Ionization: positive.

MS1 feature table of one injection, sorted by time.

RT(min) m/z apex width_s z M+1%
15.66 705.703 2.7e1 5 - -
15.66 626.647 2.5e1 5 - -
15.66 143.066 2.3e1 3 - -
15.66 728.696 1.9e1 4 - -
15.66 301.144 1.2e1 6 - -
15.67 638.653 6.0e1 9 - -
15.67 593.582 5.5e1 3 - -
15.67 607.583 5.4e1 5 - -
15.67 599.526 2.8e1 4 - -
15.67 495.468 2.5e1 3 - -
15.67 383.277 2.0e1 5 - -
15.67 481.459 1.9e1 3 - -
15.67 641.543 1.5e1 6 - -
15.67 487.350 1.2e1 3 - -
15.68 223.986 3.9e1 9 - -
15.68 142.991 2.8e1 12 - -
15.68 158.964 2.6e1 9 - -
15.68 100.959 1.3e1 6 - -
15.69 660.631 7.1e1 4 1 55
15.69 512.505 6.2e1 3 - -
15.69 555.558 4.9e1 10 - -
15.69 145.957 3.7e1 13 - -
15.69 544.487 3.0e1 5 - -
15.69 533.478 2.4e1 5 - -
15.69 478.428 1.9e1 4 - -
15.69 186.149 1.3e1 13 - -
15.69 560.506 7.0e1 5 1 51
15.69 496.480 6.3e1 4 - -
15.69 674.645 5.6e1 23 1 60
15.69 621.598 5.4e1 7 - -
15.69 698.656 3.2e1 4 - -
15.69 665.664 2.7e1 4 - -
15.69 355.277 1.7e1 5 - -
15.70 507.266 7.0e1 16 1 33
15.70 140.993 5.4e1 9 - -
15.70 605.573 5.2e1 10 - -
15.70 482.466 4.4e1 8 - -
15.70 690.676 4.4e1 3 - -
15.70 663.649 4.1e1 5 - -
15.70 702.684 3.6e1 5 - -
15.70 509.471 2.9e1 7 - -
15.70 653.678 2.8e1 9 - -
15.70 456.450 2.5e1 19 - -
15.70 341.263 1.3e1 5 - -
15.71 624.637 6.6e1 3 - -
15.71 593.575 6.0e1 5 - -
15.71 186.981 3.8e1 15 - -
15.71 601.550 3.5e1 6 - -
15.71 689.663 3.0e1 7 - -
15.71 500.519 2.8e1 3 - -
15.71 506.264 2.4e1 5 - -
15.71 472.479 2.0e1 5 - -
15.71 641.571 2.0e1 4 - -
15.71 493.456 1.8e1 4 - -
15.71 531.379 1.8e1 5 - -
15.71 454.444 1.6e1 3 - -
15.71 789.666 1.2e1 4 - -
15.72 579.559 7.3e1 18 - -
15.72 619.591 5.2e1 28 - -
15.72 143.070 1.9e1 5 - -
15.72 736.668 1.9e1 5 - -
15.73 674.654 5.6e1 5 1 60
15.73 714.683 3.2e1 5 - -
15.73 611.616 3.2e1 4 - -
15.73 707.716 2.2e1 4 - -
15.73 742.699 1.9e1 3 - -
15.73 249.916 1.2e1 4 - -
15.73 105.954 1.2e1 7 - -
15.74 623.619 5.5e1 12 - -
15.74 666.685 4.9e1 5 - -
15.74 518.465 3.9e1 10 - -
15.74 504.443 2.2e1 5 - -
15.75 600.548 6.0e1 13 - -
15.75 688.666 5.1e1 6 - -
15.75 692.678 5.0e1 3 - -
15.75 637.637 4.8e1 14 - -
15.75 690.685 4.8e1 4 - -
15.75 535.500 4.4e1 8 - -
15.75 615.561 3.4e1 4 - -
15.75 718.707 3.2e1 5 - -
15.75 705.700 2.1e1 5 - -
15.75 505.445 1.6e1 6 - -
15.75 506.471 4.9e1 7 - -
15.75 645.601 4.1e1 5 - -
15.75 597.605 3.9e1 13 - -
15.75 587.521 3.2e1 4 - -
15.75 492.458 2.9e1 8 - -
15.75 513.513 2.7e1 8 - -
15.75 306.894 2.0e1 7 - -
15.75 136.018 1.9e1 11 - -
15.75 748.740 1.8e1 4 - -
15.75 515.504 1.5e1 3 - -
15.76 496.487 6.7e1 5 - -
15.76 595.584 5.8e1 9 - -
15.76 651.658 4.8e1 2 - -
15.76 647.613 4.1e1 7 - -
15.76 629.571 3.7e1 15 - -
15.76 427.311 3.7e1 5 - -
15.76 500.506 3.0e1 5 - -
15.76 701.665 2.6e1 4 - -
15.76 495.473 2.1e1 6 - -
15.76 724.660 1.9e1 6 - -
15.76 457.331 1.3e1 4 - -
15.77 567.556 7.1e1 9 - -
15.77 523.496 3.7e1 6 - -
15.77 529.249 2.4e1 11 - -
15.77 573.391 2.1e1 6 - -
15.77 483.469 2.0e1 5 - -
15.77 442.438 1.9e1 4 - -
15.77 355.283 1.6e1 4 - -
15.78 644.606 6.5e1 13 - -
15.78 642.591 4.6e1 9 - -
15.78 671.621 3.1e1 11 - -
15.78 506.246 1.9e1 3 - -
15.78 508.277 1.5e1 5 - -
15.79 560.512 7.4e1 14 1 57
15.79 407.330 5.9e1 6 - -
15.79 101.506 2.0e1 18 - -
15.80 496.480 5.7e1 5 - -
15.80 573.511 3.1e1 5 - -
15.80 715.674 2.4e1 7 - -
15.80 652.669 5.3e1 12 - -
15.80 666.672 5.3e1 3 - -
15.80 575.535 4.5e1 5 - -
15.80 730.677 2.1e1 3 - -
15.80 713.680 2.1e1 7 - -
15.80 744.716 1.6e1 4 - -
15.80 542.443 1.2e1 4 - -
15.81 558.488 3.9e1 10 - -
15.81 612.534 3.8e1 4 - -
15.81 395.220 3.4e1 5 - -
15.81 470.470 2.8e1 4 - -
15.81 685.653 2.7e1 3 - -
15.81 599.527 2.5e1 3 - -
15.81 440.421 1.4e1 5 - -
15.82 526.522 7.5e1 7 - -
15.82 546.495 6.7e1 59 - -
15.82 589.548 5.8e1 8 - -
15.82 670.619 4.4e1 10 - -
15.82 631.592 3.6e1 6 - -
15.82 509.481 2.7e1 3 - -
15.82 339.341 2.6e1 7 - -
15.82 383.280 2.4e1 5 - -
15.83 678.672 5.6e1 5 - -
15.83 468.459 3.1e1 4 - -
15.83 499.506 2.8e1 9 - -
15.83 456.439 2.1e1 3 - -
15.83 490.434 1.8e1 8 - -
15.83 306.888 1.2e1 4 - -
15.84 520.483 6.4e1 12 - -
15.84 635.618 5.5e1 13 - -
15.84 603.560 5.2e1 8 - -
15.84 572.509 5.1e1 9 - -
15.84 494.463 4.6e1 3 - -
15.84 527.537 3.4e1 12 - -
15.84 657.605 2.6e1 8 - -
15.84 499.492 2.4e1 7 - -
15.85 482.466 5.0e1 23 - -
15.85 692.701 4.3e1 7 - -
15.85 587.527 3.4e1 4 - -
15.85 731.717 2.2e1 6 - -
15.86 605.566 6.1e1 4 - -
15.86 692.685 4.7e1 8 - -
15.86 686.655 4.7e1 13 - -
15.86 649.631 4.6e1 5 - -
15.86 484.486 4.2e1 14 - -
15.86 661.641 3.2e1 4 - -
15.86 659.627 3.2e1 7 - -
15.86 486.498 2.3e1 4 - -
15.86 533.492 2.3e1 4 - -
15.86 593.573 7.6e1 6 - -
15.86 551.531 6.2e1 33 - -
15.86 642.587 5.6e1 2 - -
15.86 612.641 3.1e1 4 - -
15.86 584.608 3.0e1 4 - -
15.86 384.339 2.7e1 4 - -
15.86 516.454 2.0e1 5 - -
15.86 498.890 1.2e1 3 - -
15.87 662.653 7.4e1 13 - -
15.87 704.691 4.8e1 9 - -
15.87 146.981 3.9e1 22 - -
15.87 615.564 3.0e1 4 - -
15.87 724.649 2.9e1 4 - -
15.87 742.692 2.5e1 3 - -
15.88 595.584 6.9e1 7 - -
15.88 561.503 5.0e1 5 - -
15.88 688.659 4.7e1 8 - -
15.88 535.484 4.2e1 4 - -
15.88 485.337 3.6e1 11 - -
15.88 513.514 3.1e1 5 - -
15.88 145.953 2.7e1 6 - -
15.88 507.469 2.7e1 2 - -
15.88 694.700 2.6e1 6 - -
15.88 495.474 2.2e1 4 - -
15.89 553.538 6.4e1 5 - -
15.89 532.483 5.3e1 9 - -
15.89 556.569 4.1e1 4 - -
15.89 651.634 4.0e1 4 - -
15.89 146.977 3.6e1 8 - -
15.89 573.510 3.3e1 6 - -
